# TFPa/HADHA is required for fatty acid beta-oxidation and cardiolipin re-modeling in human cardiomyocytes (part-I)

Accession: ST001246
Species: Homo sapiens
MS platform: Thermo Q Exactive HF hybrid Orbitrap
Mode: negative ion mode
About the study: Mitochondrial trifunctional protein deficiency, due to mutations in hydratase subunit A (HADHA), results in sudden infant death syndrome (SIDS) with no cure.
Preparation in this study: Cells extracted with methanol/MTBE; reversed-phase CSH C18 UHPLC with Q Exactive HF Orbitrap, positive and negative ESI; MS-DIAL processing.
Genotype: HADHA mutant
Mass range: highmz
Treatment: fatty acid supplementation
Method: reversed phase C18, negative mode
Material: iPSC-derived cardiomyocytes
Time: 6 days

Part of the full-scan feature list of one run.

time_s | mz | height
283 | 1855.358 | 3.3e4
283 | 1855.853 | 3.0e4
283 | 1843.345 | 2.9e4
283 | 1815.848 | 2.8e4
283 | 1727.681 | 2.5e4
283 | 1865.879 | 2.5e4
283 | 1943.347 | 2.2e4
283 | 1387.924 | 2.2e4
283 | 1819.342 | 1.7e4
283 | 1374.415 | 4.2e4
283 | 1526.615 | 3.4e4
283 | 1818.839 | 2.9e4
283 | 1919.356 | 2.2e4
283 | 1338.926 | 2.0e4
283 | 1895.352 | 1.7e4
283 | 1460.078 | 1.7e4
283 | 1896.861 | 1.6e4
283 | 1352.434 | 1.5e4
284 | 1752.207 | 1.8e4
284 | 1728.187 | 1.6e4
284 | 1350.953 | 1.5e4
284 | 1816.840 | 3.7e4
284 | 1514.112 | 2.4e4
284 | 1739.201 | 1.9e4
284 | 1944.352 | 1.7e4
284 | 1473.078 | 9.9e4
284 | 1565.062 | 9.2e4
284 | 1479.117 | 8.5e4
284 | 1552.080 | 7.3e4
284 | 1622.049 | 7.1e4
284 | 1539.098 | 7.0e4
284 | 1474.611 | 5.3e4
284 | 1554.107 | 5.3e4
284 | 1487.122 | 5.1e4
284 | 1436.059 | 5.0e4
284 | 1692.039 | 4.5e4
284 | 1527.113 | 4.4e4
284 | 1469.114 | 4.4e4
284 | 1496.127 | 4.4e4
284 | 1893.341 | 4.3e4
284 | 1587.112 | 4.3e4
284 | 1939.313 | 4.0e4
284 | 1540.556 | 3.9e4
284 | 1543.146 | 3.6e4
284 | 1854.860 | 3.6e4
284 | 1514.038 | 3.6e4
284 | 1880.863 | 3.5e4
284 | 1428.043 | 3.3e4
284 | 1562.114 | 3.2e4
284 | 1891.860 | 3.2e4
284 | 1513.611 | 3.1e4
284 | 1917.360 | 3.0e4
284 | 1426.029 | 3.0e4
284 | 1878.383 | 2.8e4
284 | 1373.915 | 2.8e4
284 | 1866.372 | 2.8e4
284 | 1489.598 | 2.7e4
284 | 1856.353 | 2.6e4
284 | 1455.089 | 2.5e4
284 | 1402.041 | 2.5e4
284 | 1937.355 | 2.5e4
284 | 1869.364 | 2.4e4
284 | 1550.596 | 2.4e4
284 | 1525.621 | 2.2e4
284 | 1516.057 | 2.2e4
284 | 1535.107 | 2.2e4
284 | 1738.700 | 2.1e4
284 | 1894.848 | 2.1e4
284 | 1815.351 | 2.1e4
284 | 1375.416 | 2.0e4
284 | 1929.356 | 1.9e4
284 | 1525.069 | 1.9e4
284 | 1510.613 | 1.9e4
284 | 1928.852 | 1.8e4
284 | 1538.617 | 1.8e4
284 | 1486.622 | 1.8e4
284 | 1741.195 | 1.7e4
284 | 1839.386 | 1.7e4
284 | 1491.172 | 1.7e4
284 | 1869.869 | 1.7e4
284 | 1392.008 | 1.6e4
284 | 1608.027 | 1.6e4
284 | 1990.331 | 1.5e4
284 | 1518.614 | 1.5e4
284 | 1575.584 | 1.5e4
284 | 1610.101 | 4.7e4
284 | 1482.098 | 2.6e4
284 | 1527.611 | 2.2e4
284 | 1563.597 | 1.7e4
284 | 1613.113 | 1.6e4
284 | 1498.615 | 1.6e4
285 | 1612.109 | 2.8e4
285 | 1694.040 | 2.2e4
285 | 1415.827 | 2.0e4
285 | 1583.127 | 1.6e4
285 | 1496.091 | 1.0e5
285 | 1482.076 | 4.7e4
285 | 1666.112 | 4.2e4
285 | 1598.138 | 3.0e4
285 | 1716.038 | 2.1e4
